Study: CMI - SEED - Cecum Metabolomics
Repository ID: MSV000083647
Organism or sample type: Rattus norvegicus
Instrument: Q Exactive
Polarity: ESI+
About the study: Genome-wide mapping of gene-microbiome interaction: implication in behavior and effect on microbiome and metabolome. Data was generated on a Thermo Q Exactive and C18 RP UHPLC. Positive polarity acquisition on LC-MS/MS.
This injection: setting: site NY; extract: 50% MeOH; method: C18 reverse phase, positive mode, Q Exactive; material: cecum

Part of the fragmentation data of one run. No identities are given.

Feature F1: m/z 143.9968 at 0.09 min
84.9597:100 120.0235:39 122.0191:39 102.9701:14 97.0076:12 121.9660:9 102.9481:6 120.9806:5 78.9972:4 102.0130:2 56.9652:2

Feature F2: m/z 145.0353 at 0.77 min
122.0191:100 84.9597:22 121.9663:16 97.0076:7 85.0284:3 60.0447:3 72.0810:2

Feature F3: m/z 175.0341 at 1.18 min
146.0600:100 147.0632:17 175.0344:12 151.9380:5 70.0654:4 60.0563:3

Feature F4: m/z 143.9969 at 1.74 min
84.9598:100 120.0236:51 122.0192:44 97.0076:17 102.9702:16 121.9662:10 78.9972:5 117.0698:5 120.9813:3 102.0130:3 116.0495:2 86.0966:2

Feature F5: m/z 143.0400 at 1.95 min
120.0236:100 84.9598:79 97.0076:25 86.0965:13 102.9703:12 102.0131:8 78.9973:7 120.9808:3

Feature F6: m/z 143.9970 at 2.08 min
84.9598:100 122.0192:61 120.0236:61 121.9661:22 97.0075:20 102.9703:19 86.0966:12 102.0131:6 72.0811:3 78.9972:3 60.9869:3 120.9812:3

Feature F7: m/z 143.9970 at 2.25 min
84.9597:100 120.0235:67 122.0191:63 97.0075:24 121.9660:23 102.9702:18 86.0965:10 102.0130:6 78.9972:6 120.9804:5 62.9297:4 72.0810:2

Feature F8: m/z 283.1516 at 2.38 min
283.1503:100 86.0968:13 120.0811:12 265.1407:11 70.0656:9 144.8592:7 244.0669:7 231.8175:7 99.0020:7 83.9330:6 74.0202:6 69.0991:5

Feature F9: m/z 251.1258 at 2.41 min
251.1249:100 233.1149:14 120.0808:7 185.1169:6

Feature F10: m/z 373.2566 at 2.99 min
373.2560:100 86.0965:12 129.1017:5 120.0809:3 119.9680:2

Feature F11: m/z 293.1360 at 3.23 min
293.1363:100 247.0758:10 168.1020:8 157.8901:4 261.9841:4 253.0881:4 69.8974:4 117.1545:4 181.0357:4 81.0698:4 56.9519:4

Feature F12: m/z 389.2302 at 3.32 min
389.2306:100 86.0965:10 78.0674:6 85.8786:5 70.0652:5 115.9062:4

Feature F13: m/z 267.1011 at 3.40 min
267.0988:100 249.0903:61 225.0913:47 221.0957:35 107.0494:21 249.1495:18 207.0797:9 203.1430:9 210.0677:8 157.0605:6 179.0862:5 145.0654:5 141.9330:4 91.0542:4 55.0183:4 119.0855:4

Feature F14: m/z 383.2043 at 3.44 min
383.2032:100 383.1579:14 383.2769:12 382.2361:8

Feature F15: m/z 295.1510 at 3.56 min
295.1508:100 81.0701:11 267.1005:8 135.1170:7 107.0855:7 259.2063:6 69.0701:6 67.0546:6 95.0855:6 126.0224:5 83.0861:5 93.0699:5 56.0205:4

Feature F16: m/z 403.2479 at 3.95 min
403.2451:100 367.2254:26 385.2377:12 349.2162:11 331.2086:5 227.1442:4 135.0803:4 121.1010:3 273.1486:3 161.0956:3 259.1326:3 145.1006:3 93.0702:3 121.0642:3 255.1356:3 131.0852:3 194.1696:2 241.1211:2

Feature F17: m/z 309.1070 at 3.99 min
309.1074:100 159.0394:14 281.2254:5 251.1793:5 290.2092:3 247.2334:3 291.2122:3 107.0631:2

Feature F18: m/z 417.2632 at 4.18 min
381.2418:100 417.2673:94 399.2531:65 107.0854:47 273.1482:37 363.2334:34 241.1224:31 353.2484:31 135.0808:27 105.0698:26 123.0805:25 121.1010:25 151.0752:23 95.0854:15 255.1382:15 275.1638:14 81.0700:14 93.0698:14

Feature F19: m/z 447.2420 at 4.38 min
382.3115:100 108.0479:76 429.2312:30 111.0896:18

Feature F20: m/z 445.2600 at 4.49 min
445.2539:100 284.1372:7 69.0705:6 109.1010:6 310.7150:6 139.9686:6 95.0855:6 327.1656:6 81.0699:6 75.0266:6 136.9934:6 62.0606:5 65.9024:5 54.0045:4

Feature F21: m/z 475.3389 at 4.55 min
475.3408:100 384.7869:9 119.0033:8 411.2437:7 51.9250:5

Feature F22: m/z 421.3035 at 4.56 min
315.1670:100 421.3010:43 316.1707:11 148.0729:7 190.0841:5

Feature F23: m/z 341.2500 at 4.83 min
341.2472:100 95.0851:16 107.0854:13 159.1172:12 143.0854:11 145.1011:10 135.1168:9 147.1169:9 109.1012:8 171.1158:8 338.8717:8 161.1323:8 119.0843:7 214.8360:7 67.0545:6 67.9946:6

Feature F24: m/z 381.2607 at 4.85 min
381.2623:100 109.1012:3 326.8985:3 248.1764:2

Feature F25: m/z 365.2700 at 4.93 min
365.2719:100 126.0523:47 307.2709:37 262.2144:33 240.2319:19 349.3647:7 126.9458:6 109.1010:6 130.9548:6 76.8738:5

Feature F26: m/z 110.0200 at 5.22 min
87.0041:100 77.9988:12 96.0092:11 67.0545:10 72.9375:4 81.0700:3 69.0450:3 86.0066:2

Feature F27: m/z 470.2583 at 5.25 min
447.2417:100 429.2311:42 448.2456:18 430.2320:4 80.9476:4 431.0971:4 181.8962:4 404.2766:4 396.8546:3 91.0270:3 59.9925:3

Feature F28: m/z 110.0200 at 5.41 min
87.0041:100 77.9989:13 96.0092:11 67.0546:7 72.9374:4 86.0064:3 90.9476:3 81.0700:3

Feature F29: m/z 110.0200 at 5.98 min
87.0041:100 96.0092:12 77.9988:10 67.0546:7 72.9373:4 69.0450:3 86.0064:3

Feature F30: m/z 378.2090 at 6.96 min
337.1821:100 355.1943:39 335.1663:31 338.1861:7 378.2090:7 353.1781:6 72.9373:4 160.8991:4 333.1507:3 316.0245:3 90.9478:3 251.7558:3 159.9863:3 85.1012:3 53.9706:2

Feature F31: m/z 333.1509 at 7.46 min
333.1523:100 331.1369:23 329.1173:7 281.1020:6 193.0725:6 209.7882:6 69.0422:6 119.0845:5

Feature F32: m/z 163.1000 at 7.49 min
163.0977:100 113.9637:74 72.9374:26 131.9740:20 100.0242:6 90.9475:5 123.0787:5 105.0336:4 155.8362:4

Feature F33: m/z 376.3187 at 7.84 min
335.1662:100 376.3175:39 333.1509:21 336.1696:10 103.8931:5 162.8340:5 83.8797:4

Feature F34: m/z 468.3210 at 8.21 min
468.3206:100 319.2605:11 172.0501:7 334.2063:6 68.0110:4

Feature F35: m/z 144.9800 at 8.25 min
121.9661:100 62.9295:16 103.9555:14 144.9826:5

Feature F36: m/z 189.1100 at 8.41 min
149.0234:100 148.0877:58 172.0871:17 115.8871:13 158.8903:11 108.0356:10

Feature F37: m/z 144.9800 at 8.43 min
121.9662:100 62.9295:18 103.9556:12 144.9822:5

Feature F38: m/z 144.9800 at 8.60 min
121.9661:100 62.9295:19 103.9555:13 144.9823:4

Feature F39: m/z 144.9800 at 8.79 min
121.9661:100 62.9295:19 103.9555:12 144.9823:4

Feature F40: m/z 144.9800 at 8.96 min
121.9661:100 62.9295:20 103.9556:14 144.9822:4 120.9652:2

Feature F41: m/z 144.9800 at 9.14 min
121.9662:100 62.9295:18 103.9556:14 144.9821:4 120.9648:3

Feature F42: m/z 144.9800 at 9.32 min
121.9662:100 62.9295:21 103.9556:13 144.9819:5

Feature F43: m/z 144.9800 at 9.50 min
121.9662:100 62.9295:19 103.9556:12 144.9823:4 120.9649:2

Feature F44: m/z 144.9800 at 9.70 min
121.9661:100 62.9294:19 103.9556:15 120.9648:4 144.9819:4

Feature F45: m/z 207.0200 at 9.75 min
115.9640:100 133.9746:29 184.0014:10 165.9910:6 116.9718:3 156.9907:2

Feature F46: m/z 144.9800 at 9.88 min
121.9661:100 62.9294:15 103.9556:12 144.9822:6

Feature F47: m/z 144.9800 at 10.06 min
121.9661:100 62.9294:20 103.9556:14 144.9820:5

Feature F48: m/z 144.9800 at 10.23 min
121.9661:100 62.9294:22 103.9554:12 144.9823:2

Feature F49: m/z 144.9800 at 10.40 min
121.9660:100 62.9294:15 103.9554:12 144.9819:6

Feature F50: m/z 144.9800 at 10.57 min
121.9660:100 62.9294:21 103.9556:16 144.9824:3 120.9649:2

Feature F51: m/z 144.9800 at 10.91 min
121.9661:100 62.9295:20 103.9556:12

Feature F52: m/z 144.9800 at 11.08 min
121.9661:100 62.9294:14 103.9554:11 144.9813:3

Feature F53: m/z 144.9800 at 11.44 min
121.9661:100 62.9294:19 103.9554:17 144.9818:4

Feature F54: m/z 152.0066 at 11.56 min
88.0043:100 97.0095:83 115.9640:31 111.0203:21 133.9746:17 63.0207:12 57.0748:12
